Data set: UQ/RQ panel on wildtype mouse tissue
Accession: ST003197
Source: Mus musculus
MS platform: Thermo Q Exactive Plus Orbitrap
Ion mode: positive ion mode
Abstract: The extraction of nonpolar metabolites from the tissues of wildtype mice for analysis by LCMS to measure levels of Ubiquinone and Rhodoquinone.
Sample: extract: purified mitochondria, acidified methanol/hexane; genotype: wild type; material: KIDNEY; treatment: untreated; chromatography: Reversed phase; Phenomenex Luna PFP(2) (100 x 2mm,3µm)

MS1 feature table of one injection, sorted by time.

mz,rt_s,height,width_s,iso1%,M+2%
852.565,663,4.1e4,1,-,-
771.584,663,3.5e4,14,-,-
892.495,663,7.8e4,4,-,-
872.713,664,4.2e4,29,-,-
869.467,664,4.4e4,4,82,-
914.597,664,3.8e4,4,-,-
949.520,664,4.1e4,1,-,-
881.621,665,4.0e4,3,-,-
875.483,665,3.6e4,3,-,-
758.466,665,6.7e4,2,-,-
927.745,665,5.3e4,3,-,-
893.521,665,4.2e4,1,-,-
817.734,665,8.0e4,6,-,-
926.541,665,5.3e4,3,-,-
842.509,665,3.8e4,1,-,-
792.288,665,3.6e4,3,-,-
879.565,665,3.8e4,1,-,-
817.708,666,6.4e4,2,-,-
805.574,666,5.6e4,14,-,-
844.536,666,4.1e4,1,-,-
863.564,666,6.6e4,6,35,-
822.624,666,6.3e4,5,-,-
852.554,666,4.5e4,3,-,-
861.525,667,6.8e4,2,-,-
874.473,667,5.2e4,2,-,-
789.510,667,5.1e4,1,-,-
770.566,667,9.3e4,2,-,-
854.591,667,4.6e4,4,-,-
844.544,667,4.5e4,2,-,-
965.488,667,3.5e4,1,-,-
927.533,667,4.8e4,18,-,-
895.533,667,3.5e4,1,-,-
874.479,668,6.1e4,11,-,-
758.670,668,6.0e4,3,-,-
852.537,668,4.6e4,1,-,-
875.486,668,4.1e4,2,-,-
826.545,668,3.8e4,1,-,-
882.477,668,6.3e4,10,-,-
854.558,668,3.8e4,2,-,-
772.578,668,7.3e4,5,-,-
789.511,668,6.7e4,1,-,-
879.588,668,4.7e4,20,-,-
842.529,669,4.7e4,1,-,-
805.580,669,4.6e4,1,-,-
875.480,669,4.2e4,10,-,-
702.543,669,4.1e4,15,-,-
797.580,669,6.1e4,3,-,-
926.536,669,6.3e4,2,-,-
770.575,669,9.7e4,2,-,-
831.578,669,4.4e4,6,-,-
772.531,669,8.0e4,4,-,-
773.517,669,3.6e4,4,-,-
890.574,670,7.7e4,2,40,-
927.527,670,5.6e4,2,-,-
730.580,670,4.2e4,2,-,-
881.588,670,3.9e4,5,-,-
789.512,670,6.8e4,4,-,-
852.548,670,4.8e4,4,-,-
798.541,670,4.8e4,4,-,-
800.544,670,3.4e4,10,-,-
805.572,670,5.6e4,3,-,-
817.707,671,8.2e4,5,-,-
870.554,671,3.3e4,7,-,-
894.529,671,4.7e4,9,-,-
770.584,671,9.7e4,3,-,-
844.536,671,4.9e4,11,-,-
842.513,671,4.4e4,6,-,-
871.569,671,3.9e4,16,-,-
863.564,671,6.8e4,11,-,-
875.736,671,3.5e4,2,-,-
826.567,671,4.1e4,2,-,-
890.601,672,7.9e4,5,-,-
854.578,672,4.8e4,5,-,-
881.614,672,4.5e4,2,-,-
927.523,672,4.4e4,3,-,-
702.548,672,3.4e4,2,-,-
870.548,672,3.3e4,1,-,-
935.531,672,3.2e4,2,61,-
931.577,672,3.7e4,4,-,-
895.537,672,3.4e4,10,-,-
822.606,672,5.9e4,2,-,-
606.548,672,3.9e4,6,-,-
950.507,673,4.1e4,3,-,-
770.566,673,8.5e4,1,-,-
881.582,673,3.8e4,2,-,-
771.600,673,3.4e4,2,-,-
852.557,673,4.4e4,3,-,-
966.469,673,3.5e4,2,-,-
797.600,674,7.1e4,4,-,-
869.535,674,3.5e4,2,-,-
773.515,674,3.9e4,4,-,-
772.579,674,6.7e4,4,-,-
846.559,674,4.6e4,11,-,-
798.544,674,4.2e4,1,-,-
890.572,674,6.7e4,2,-,-
874.483,674,5.7e4,3,-,-
705.589,674,4.6e4,15,-,-
914.595,674,4.2e4,2,47,-
792.711,674,4.6e4,16,-,-
758.669,675,6.4e4,2,-,-
